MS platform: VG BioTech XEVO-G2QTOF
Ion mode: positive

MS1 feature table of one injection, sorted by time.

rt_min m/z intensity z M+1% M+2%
3.48 167.102 1.4e2 - - -
3.49 171.993 2.0e2 - - -
3.49 188.960 1.6e2 - - -
3.49 271.060 1.6e2 - - -
3.49 421.148 1.6e2 - - -
3.49 137.095 2.9e2 - - -
3.49 215.080 2.0e2 - - -
3.50 163.113 1.7e2 - - -
3.50 147.041 3.5e2 - - -
3.50 151.111 2.3e2 - - -
3.51 237.183 3.6e2 - - -
3.51 161.133 1.9e2 - - -
3.51 197.115 1.9e2 - - -
3.51 757.208 1.8e2 1 46 -
3.52 159.964 1.3e2 - - -
3.52 859.258 1.2e2 - - -
3.53 147.045 2.4e2 - - -
3.53 158.002 1.8e2 - - -
3.53 165.093 1.4e2 - - -
3.54 919.254 2.1e2 - - -
3.54 130.050 1.3e2 - - -
3.54 920.238 1.2e2 - - -
3.55 169.978 3.5e2 - - -
3.56 308.095 1.5e2 - - -
3.56 156.966 1.2e2 - - -
3.57 337.091 1.3e2 - - -
3.57 485.108 3.3e2 - - -
3.57 295.095 1.7e2 - - -
3.57 492.205 1.5e2 - - -
3.57 421.152 1.4e2 - - -
3.58 202.950 1.8e2 - - -
3.58 102.033 1.4e2 - - -
3.58 469.134 1.2e2 - - -
3.58 485.118 2.4e2 - - -
3.58 186.959 2.2e2 - - -
3.58 154.989 2.1e2 - - -
3.60 153.056 2.4e2 - - -
3.60 184.985 1.4e2 - - -
3.61 128.951 3.8e2 - - -
3.61 141.054 1.3e2 - - -
